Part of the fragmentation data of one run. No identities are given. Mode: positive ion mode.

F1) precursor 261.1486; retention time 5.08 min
98.976	999
99.975	980
139.994	424
140.006	113
159.037	60
160.004	605
226.120	144
244.124	374
244.131	149
244.190	75

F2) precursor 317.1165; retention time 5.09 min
60.045	15
88.111	26
256.964	141
258.250	67
275.151	74
282.246	25
299.208	34
300.161	34
317.114	999

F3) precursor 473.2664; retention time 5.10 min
59.062	152
147.020	31
238.001	20
257.239	14
287.028	43
361.106	32
361.159	44
413.275	60
414.258	43
414.292	39
417.160	673
417.228	43
473.264	999

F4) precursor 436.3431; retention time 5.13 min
57.075	64
85.103	82
127.148	101
149.023	503
275.166	93
279.158	141
377.131	376
391.275	326
391.297	93
419.156	154
419.176	163
419.306	444
419.327	343
436.345	999

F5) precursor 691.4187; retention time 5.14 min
301.139	318
411.969	24
413.267	999
691.413	504

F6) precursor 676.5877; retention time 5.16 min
124.999	43
184.073	999
185.076	429
658.536	115
674.390	54

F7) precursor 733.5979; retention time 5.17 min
184.074	247
675.548	999
733.599	183

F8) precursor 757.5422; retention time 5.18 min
514.464	60
546.513	39
638.451	193
697.528	999
705.501	28

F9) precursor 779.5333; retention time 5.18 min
184.075	37
514.463	84
638.445	164
697.526	643
779.531	999

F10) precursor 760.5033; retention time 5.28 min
184.073	201
185.076	31
701.561	83
702.565	999

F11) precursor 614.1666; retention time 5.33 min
207.039	74
223.063	165
281.050	419
282.054	144
283.049	369
297.086	255
298.080	111
299.077	281
336.122	88
355.064	173
356.071	124
357.068	374
597.144	274
614.168	999

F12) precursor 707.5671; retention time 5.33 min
184.073	7
429.245	12
494.492	6
500.488	16
518.500	11
524.502	101
648.491	219
705.329	5
707.570	999

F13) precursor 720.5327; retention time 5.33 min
184.072	67
185.075	10
280.263	6
461.785	9
500.484	39
518.496	54
621.360	7
654.413	9
680.423	11
680.458	7
691.002	46
691.500	16
718.228	7
720.539	999

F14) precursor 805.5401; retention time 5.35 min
184.074	30
413.266	21
414.268	31
415.269	24
540.478	112
664.469	242
723.543	915
805.550	999

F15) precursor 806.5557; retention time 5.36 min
184.073	149
550.356	15
606.422	12
660.455	20
661.469	352
662.475	15
665.473	26
706.472	22
723.541	17
724.544	135
747.497	20
748.555	32
760.550	28
806.557	999

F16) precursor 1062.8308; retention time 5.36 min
184.073	129
664.474	164
665.472	23
699.528	26
700.540	30
701.561	999
702.564	89
702.594	35
723.542	734
724.553	186
1062.821	587

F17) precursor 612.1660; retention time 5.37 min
207.032	77
223.064	250
225.041	23
265.021	27
267.000	53
281.050	717
297.082	532
299.064	94
355.071	761
371.106	80
373.079	71
487.071	20
595.139	207
612.165	999

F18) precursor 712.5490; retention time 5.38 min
59.063	77
184.073	255
529.478	139
540.481	172
541.482	31
652.463	33
653.476	322
664.469	318
665.474	40
695.512	153
701.557	999
702.543	35
702.564	52
710.243	40

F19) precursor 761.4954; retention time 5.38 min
184.073	161
185.076	51
219.174	695
470.222	40
632.335	320
664.484	52
688.389	207
688.416	136
702.572	108
703.569	999
723.544	152
723.574	40
731.534	97
744.454	223

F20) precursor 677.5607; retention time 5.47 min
184.073	357
617.188	14
677.563	999

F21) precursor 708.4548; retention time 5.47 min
88.112	999
184.072	160
317.109	64
429.242	70
430.246	150
488.483	67
525.525	78
567.446	121
593.509	173
593.546	72
621.355	338
691.362	74
691.508	124
706.187	60

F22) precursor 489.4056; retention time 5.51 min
59.062	107
99.088	27
204.984	46
302.133	28
317.105	10
317.115	29
328.243	29
431.343	56
489.403	999

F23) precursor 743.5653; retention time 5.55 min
184.073	46
185.073	8
279.160	10
280.158	6
430.379	8
528.476	7
560.499	112
684.492	150
711.545	41
717.444	6
743.567	999

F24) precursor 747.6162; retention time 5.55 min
184.073	244
301.142	203
469.368	115
689.562	999
747.606	359

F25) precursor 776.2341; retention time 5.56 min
223.064	76
281.052	189
297.083	87
341.019	166
355.072	430
371.103	515
429.090	265
445.122	287
503.110	202
519.141	81
593.456	208
717.450	220
741.199	229
776.236	999

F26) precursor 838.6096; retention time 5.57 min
184.074	102
753.531	33
780.556	999
820.629	54
838.609	427

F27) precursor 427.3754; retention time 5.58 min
62.985	42
105.029	252
121.099	98
139.112	90
149.018	102
184.074	83
185.120	999
203.127	43
297.236	105
315.254	106
343.181	85
383.172	60
410.398	278
410.419	62

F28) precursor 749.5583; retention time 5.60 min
184.074	14
566.490	112
690.487	213
691.567	5
749.563	999

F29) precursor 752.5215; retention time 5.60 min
146.981	17
547.473	39
569.457	122
693.450	175
750.122	6
752.525	999

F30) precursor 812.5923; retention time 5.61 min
184.072	121
752.526	51
754.543	999
794.610	54
812.596	555

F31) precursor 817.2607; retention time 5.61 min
59.062	46
179.105	51
184.073	75
219.173	106
220.182	16
318.189	14
470.232	22
526.294	21
582.355	12
688.384	18
730.540	556
800.512	80
800.570	30
817.263	999

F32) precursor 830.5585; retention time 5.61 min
184.072	110
537.341	9
550.353	14
605.409	76
693.361	9
730.519	23
730.549	18
754.534	9
771.499	12
786.497	46
812.616	131
813.386	10
827.942	15
830.565	999

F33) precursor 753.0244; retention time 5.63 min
146.981	122
184.073	159
465.237	23
547.474	96
548.475	139
569.456	431
570.458	670
693.447	445
694.452	999
730.535	23
751.125	36
753.024	106

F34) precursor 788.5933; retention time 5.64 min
184.072	114
730.540	999
788.592	357

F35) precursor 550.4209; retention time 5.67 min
337.296	11
378.410	205
383.127	6
396.422	106
476.390	20
476.405	7
490.206	13
490.248	45
509.219	10
532.397	50
532.427	72
550.426	999

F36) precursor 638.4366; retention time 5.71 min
88.113	127
223.049	25
279.111	26
335.177	30
453.130	44
509.184	177
565.249	136
621.310	999
638.431	841

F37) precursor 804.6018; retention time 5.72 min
184.073	365
219.174	898
220.178	999
221.181	458
222.183	76
621.481	36
731.471	54
745.471	37
787.540	457
802.004	44

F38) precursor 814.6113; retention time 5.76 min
184.073	106
631.471	30
755.469	41
756.556	999

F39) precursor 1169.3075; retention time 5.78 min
184.071	51
719.474	51
725.550	84
756.566	558
757.531	45
757.564	146
778.549	399
779.544	295
780.557	549
781.559	225
802.541	339
803.545	186
828.546	48
1169.325	999

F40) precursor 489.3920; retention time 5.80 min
131.085	34
137.093	20
149.096	26
165.091	35
177.091	127
191.142	26
233.156	29
345.281	20
359.294	19
373.313	24
383.371	29
401.376	24
429.375	649
489.397	999

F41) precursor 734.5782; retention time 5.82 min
184.073	154
185.075	8
536.506	7
542.496	12
554.483	8
554.514	50
572.526	115
609.249	11
616.166	9
717.570	8
725.556	11
726.555	11
727.544	7
734.573	999

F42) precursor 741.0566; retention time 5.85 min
184.073	363
542.491	121
558.467	30
573.490	23
595.470	83
666.483	210
667.486	35
682.459	296
703.576	759
704.579	73
719.461	104
725.560	999
726.561	120
741.053	199

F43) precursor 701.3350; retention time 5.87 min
124.996	42
184.073	999

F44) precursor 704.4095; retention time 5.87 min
86.098	34
125.000	87
184.073	999
184.962	54
185.076	463
627.496	21
686.572	242
702.340	113

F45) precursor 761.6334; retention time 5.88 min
184.073	215
703.578	999
761.627	204

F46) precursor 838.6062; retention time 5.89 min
184.072	104
780.557	999
820.625	22
838.609	315

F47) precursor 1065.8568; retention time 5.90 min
184.073	124
542.494	29
666.483	89
703.576	999
704.581	144
725.559	632
726.559	90
1065.851	259

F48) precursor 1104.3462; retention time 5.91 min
184.074	203
666.504	92
703.561	308
703.585	639
704.576	140
725.564	999
726.558	445
778.520	38
780.558	133
782.569	62
802.529	49
802.544	49
963.605	34
1104.335	960

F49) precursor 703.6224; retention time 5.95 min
86.097	36
125.000	71
184.073	999
685.568	157
701.337	82

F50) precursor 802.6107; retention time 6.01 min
184.073	241
219.175	944
220.178	411
597.491	60
619.472	708
743.461	781
744.556	999
785.535	221
799.982	46

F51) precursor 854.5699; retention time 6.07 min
184.073	7
649.518	8
671.502	119
795.494	133
796.577	12
836.619	14
837.587	5
854.572	999

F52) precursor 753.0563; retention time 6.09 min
184.073	693
185.076	62
568.502	251
569.516	611
570.498	65
570.520	190
571.454	92
692.484	263
692.518	107
693.504	999
694.496	248
694.516	129
695.462	126
696.457	90

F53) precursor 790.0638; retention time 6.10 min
184.073	130
369.354	24
645.488	20
649.528	59
732.553	999
751.571	122

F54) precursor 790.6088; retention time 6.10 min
184.073	131
369.352	126
404.388	46
649.521	36
732.556	999
790.602	384

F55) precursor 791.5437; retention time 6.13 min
184.073	210
185.075	36
369.353	144
370.356	154
404.388	66
405.388	50
645.493	29
650.528	104
695.476	22
732.557	92
733.556	999
754.545	134
758.580	30
769.476	36

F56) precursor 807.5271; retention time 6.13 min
86.097	36
125.000	86
184.072	999
184.963	40
185.075	396
496.341	36
497.342	45
624.507	29
805.000	235

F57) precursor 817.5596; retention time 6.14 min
184.072	183
645.480	142
646.495	21
759.577	67
769.473	166
770.479	21
806.572	999
807.574	224
808.582	42
809.590	50
810.599	32

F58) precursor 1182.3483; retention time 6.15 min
645.480	118
727.582	205
728.576	121
729.591	315
730.597	130
751.585	368
752.581	170
769.470	171
806.566	105
807.568	180
828.554	478
829.549	263
830.568	123
1182.351	999

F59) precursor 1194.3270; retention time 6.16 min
751.572	39
752.575	34
754.529	181
754.568	85
755.554	38
765.549	35
769.466	46
769.490	62
777.589	52
806.580	109
807.571	103
828.555	738
829.565	157
1194.336	999

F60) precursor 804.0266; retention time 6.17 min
146.980	40
184.073	409
185.076	52
599.504	81
621.486	906
745.481	999
780.559	35
782.566	641
783.573	688
784.580	275
801.989	24

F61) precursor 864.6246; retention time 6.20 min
184.073	84
522.525	65
540.537	154
806.573	999
846.644	21
864.626	550

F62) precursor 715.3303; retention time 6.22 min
184.073	463
185.077	23
574.483	484
574.503	999
574.544	40
698.419	44
698.514	89
715.331	45

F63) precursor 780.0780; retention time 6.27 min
146.981	60
184.073	504
185.077	57
575.507	129
597.486	626
721.480	737
758.567	678
759.575	999
760.577	507

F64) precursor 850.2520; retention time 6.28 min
223.063	23
267.007	25
281.052	66
297.084	42
341.018	110
355.071	395
371.101	338
415.040	30
429.090	142
445.120	205
503.103	42
519.132	50
815.214	192
850.255	999

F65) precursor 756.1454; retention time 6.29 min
184.074	999
185.075	130
615.539	26
738.604	21

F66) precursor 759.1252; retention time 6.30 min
86.097	53
125.000	115
166.063	23
184.072	999
184.856	30
184.961	52
185.075	212
496.341	40
497.344	22
756.153	43
757.155	82

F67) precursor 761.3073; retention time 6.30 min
125.000	34
184.073	999
185.076	493
186.078	364
187.080	50
759.148	66

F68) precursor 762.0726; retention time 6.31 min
124.999	39
184.073	999
185.076	438
186.078	372
187.080	61
758.573	23
759.156	30

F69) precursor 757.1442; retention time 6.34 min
125.000	40
184.074	999
185.078	137
186.077	99
732.623	27
755.148	21
755.544	48

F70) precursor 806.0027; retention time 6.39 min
146.981	65
184.073	617
185.077	41
601.519	149
623.501	670
746.479	25
747.493	999
780.536	20
784.586	801
785.589	997
786.591	326
804.004	34

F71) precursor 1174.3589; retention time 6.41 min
184.072	85
721.473	30
746.574	128
747.498	64
758.567	284
759.569	30
780.552	340
781.561	67
784.581	999
785.585	137
806.567	754
807.570	90
808.586	23
1174.350	454

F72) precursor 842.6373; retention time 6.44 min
184.073	102
784.589	999
842.637	270

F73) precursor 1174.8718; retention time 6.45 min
184.074	141
746.584	168
758.557	130
758.582	109
759.580	119
759.599	90
780.548	394
781.564	150
784.587	999
785.593	359
786.600	97
806.566	721
807.574	420
1174.860	606

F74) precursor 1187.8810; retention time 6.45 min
184.074	84
623.502	34
747.498	80
748.489	38
772.589	34
784.588	875
785.591	440
786.592	33
806.570	999
807.571	616
808.577	126

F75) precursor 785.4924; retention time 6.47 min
86.097	43
125.000	94
184.072	999
184.856	46
184.961	63
185.075	381
496.341	34
497.344	44
602.523	29
783.088	246

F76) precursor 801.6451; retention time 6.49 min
184.072	244
219.174	78
463.329	21
747.489	15
772.563	14
772.589	26
783.639	25
784.587	161
785.597	27
794.562	52
795.565	16
796.587	77
797.599	11
801.645	999

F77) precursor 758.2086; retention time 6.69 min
125.000	23
184.073	999
185.076	133
740.620	46

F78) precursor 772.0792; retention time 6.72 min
124.999	26
146.981	23
184.073	958
185.076	131
186.078	24
577.517	31
599.500	97
600.504	68
723.492	121
724.501	119
760.586	999
761.590	900
762.595	68
772.076	249

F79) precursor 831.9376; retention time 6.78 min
184.073	853
185.074	101
649.516	553
744.594	80
748.590	118
773.511	601
773.599	142
786.606	212
787.617	68
806.623	89
808.580	231
810.605	910
811.607	999
812.615	157

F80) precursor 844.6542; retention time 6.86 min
184.074	105
786.605	999
844.649	291

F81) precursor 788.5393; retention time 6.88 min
86.097	29
125.000	71
184.073	999
185.075	566
186.077	332
525.372	32
526.376	33
786.094	168

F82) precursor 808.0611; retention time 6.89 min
146.981	74
184.073	519
185.076	60
603.533	178
625.515	732
749.510	999
786.597	639
787.604	907
788.606	387
806.000	39
808.071	45

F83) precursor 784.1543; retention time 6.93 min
124.999	24
184.073	999
185.076	92

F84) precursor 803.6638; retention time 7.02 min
184.073	190
185.078	9
413.264	21
437.326	9
603.534	24
744.586	30
745.594	398
772.641	9
793.612	8
794.633	10
796.597	9
803.657	999

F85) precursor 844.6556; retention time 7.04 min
184.073	199
786.602	999

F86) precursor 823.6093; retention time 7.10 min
184.073	999
185.076	152
651.532	73
775.527	94
812.616	869
813.622	152
821.014	47

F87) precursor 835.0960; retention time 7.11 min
146.980	73
184.073	164
491.258	28
629.550	86
630.556	110
651.532	528
652.537	695
775.521	576
776.526	999
812.621	98
832.920	36
835.099	188

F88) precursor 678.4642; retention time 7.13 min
493.254	34
537.522	85
549.312	77
605.377	151
661.439	999
678.469	115

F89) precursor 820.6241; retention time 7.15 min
184.073	189
762.603	658
820.627	999

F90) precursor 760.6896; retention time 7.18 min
124.999	46
184.072	999
185.075	367
742.631	137
758.219	69

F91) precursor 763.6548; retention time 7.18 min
86.097	27
125.000	65
184.073	999
185.076	442
493.348	21
510.354	23
511.355	38
580.540	20
761.172	135

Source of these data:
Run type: pooled QC
Dataset: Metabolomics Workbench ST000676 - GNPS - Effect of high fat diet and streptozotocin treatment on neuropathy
